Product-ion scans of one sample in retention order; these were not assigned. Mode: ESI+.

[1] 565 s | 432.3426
{"peaks": [[166.0366, 100], [138.0422, 26], [167.0391, 15], [168.0500, 5], [107.0307, 4], [87.9835, 4], [194.0661, 4], [139.0439, 4], [165.9960, 4], [372.1494, 4], [124.0764, 4], [120.0675, 3], [282.1017, 3], [82.0445, 3], [183.1327, 3], [165.9576, 3], [197.9963, 3], [208.1262, 3], [129.9624, 3], [166.0694, 3], [105.0468, 3], [263.2614, 3]]}

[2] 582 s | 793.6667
{"peaks": [[393.3301, 100], [184.0621, 62], [423.3216, 59], [394.3338, 23], [424.3236, 18], [589.5497, 7], [735.5276, 7], [733.5170, 6], [424.3988, 4], [104.0893, 4], [146.9713, 4], [88.0769, 4], [587.5339, 4], [283.2586, 4], [144.8395, 4], [347.3212, 4], [97.0831, 4], [142.8295, 3], [205.0917, 3], [407.8262, 3], [278.3118, 3], [393.2375, 3]]}

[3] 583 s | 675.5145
{"peaks": [[675.5150, 100], [184.0627, 49], [377.2646, 20], [321.2318, 10], [393.3218, 7], [673.4448, 7], [257.2484, 6], [338.7423, 6], [124.9817, 6], [327.9555, 6], [322.2356, 5], [355.1335, 5], [421.4265, 5], [185.0615, 5], [159.1096, 5], [546.7244, 5], [108.0741, 5], [213.1002, 5], [252.2099, 5], [566.3122, 5], [262.2433, 5], [286.1263, 5]]}

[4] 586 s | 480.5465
{"peaks": [[480.5487, 100], [242.2775, 21], [244.2854, 17], [194.1050, 15], [134.0742, 15], [111.0291, 14], [124.0721, 14], [300.0554, 14], [124.0256, 13], [243.0008, 13], [226.2372, 12], [176.0595, 12], [156.0996, 11], [177.0765, 11], [184.8722, 11], [217.0390, 11], [309.1419, 11], [414.2583, 11], [396.3102, 10], [186.1069, 10], [223.0489, 10], [253.9714, 9]]}

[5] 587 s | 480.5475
{"peaks": [[480.5492, 100], [348.0627, 10], [80.9246, 10], [367.2918, 9], [421.1985, 9], [134.0054, 8], [152.1360, 8], [414.2548, 8], [283.2487, 8], [298.1888, 8], [109.0479, 8], [343.1364, 8], [421.3004, 8], [218.0656, 8], [430.7705, 8], [477.2863, 8], [322.3352, 7], [121.0874, 7], [270.3014, 7], [248.1946, 7], [263.1555, 7], [478.2466, 7]]}

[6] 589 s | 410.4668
{"peaks": [[410.4682, 100], [140.0350, 12], [243.2763, 12], [149.1252, 9], [182.2062, 9], [394.1257, 8], [139.0182, 8], [106.0480, 7], [213.0311, 7], [277.7985, 7], [83.0709, 7], [367.3074, 7], [97.0853, 7], [407.8550, 6], [149.0670, 6], [364.0534, 5], [189.0070, 5], [179.1039, 5], [311.2820, 5], [390.1890, 4], [185.0322, 4], [203.1153, 4]]}

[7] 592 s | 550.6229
{"peaks": [[550.6236, 100], [433.6756, 15], [96.0827, 14], [301.1619, 14], [179.1035, 14], [295.2675, 14], [197.1107, 13], [264.2597, 13], [464.5155, 13], [166.0833, 13], [299.1299, 12], [155.0012, 12], [222.2036, 12], [270.2587, 12], [151.9986, 12], [145.9758, 12], [191.0730, 11], [299.3500, 11], [137.1186, 11], [298.3534, 11], [399.3079, 10], [514.9691, 10]]}

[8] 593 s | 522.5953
{"peaks": [[522.5912, 100], [126.1178, 7], [261.1370, 7], [382.3351, 7], [286.3113, 7], [270.2619, 6], [384.3279, 6], [343.2502, 6], [453.3367, 6], [139.0460, 6], [254.1584, 6], [520.3331, 6], [197.0995, 6], [237.0963, 5], [143.0766, 5], [270.3029, 5], [337.1087, 5], [104.0872, 5], [184.0648, 5], [450.3591, 5], [507.4002, 5], [326.2584, 4]]}

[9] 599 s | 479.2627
{"peaks": [[242.2735, 100], [339.2736, 100], [476.5164, 99], [228.2575, 96], [220.1255, 93], [133.0704, 84], [174.0869, 74], [254.2730, 74], [120.0418, 69], [270.3114, 68], [343.1588, 68], [356.3790, 68], [337.1093, 66], [368.3596, 66], [383.4133, 66], [243.2213, 65], [221.1059, 63], [155.0559, 62], [340.2887, 62], [188.0978, 54], [149.1179, 50], [477.3821, 49]]}

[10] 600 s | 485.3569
{"peaks": [[485.3538, 100], [327.2901, 19], [147.9958, 16], [375.2014, 16], [224.0121, 16], [249.1883, 14], [263.0749, 13], [330.1410, 12], [239.0750, 12], [325.3975, 12], [89.0406, 11], [376.2068, 11], [226.2463, 11], [402.1973, 11], [319.1451, 11], [483.5561, 11], [200.0946, 10], [418.1317, 10], [212.9727, 10], [159.1097, 10], [431.2588, 10], [250.9992, 9]]}

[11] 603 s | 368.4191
{"peaks": [[368.4203, 100], [252.2882, 15], [152.0546, 14], [52.0573, 13], [181.0666, 13], [189.0662, 13], [103.9937, 12], [270.1534, 12], [271.1574, 12], [341.0063, 12], [172.0696, 11], [233.0723, 9], [189.1099, 9], [213.1142, 9], [93.0852, 9], [160.1038, 9], [301.2715, 9], [306.3060, 8], [341.8512, 8], [270.3037, 8], [283.0235, 8], [257.1776, 7]]}

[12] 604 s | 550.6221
{"peaks": [[550.6247, 100], [264.2592, 21], [158.9516, 12], [278.2851, 12], [464.4955, 12], [287.0316, 12], [389.3756, 11], [475.8362, 11], [548.5634, 11], [133.0839, 10], [297.3206, 10], [176.0515, 10], [347.2024, 10], [89.0424, 9], [333.2907, 9], [466.4169, 9], [324.8918, 9], [480.2827, 9], [505.4944, 9], [123.0246, 9], [153.0175, 9], [286.8295, 9]]}

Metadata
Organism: Homo sapiens
Acquired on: maXis
Method: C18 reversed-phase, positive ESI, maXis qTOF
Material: sputum
Dataset: Cross Sectional CF Sputum Samples
Keywords: cystic fibrosis, sputum
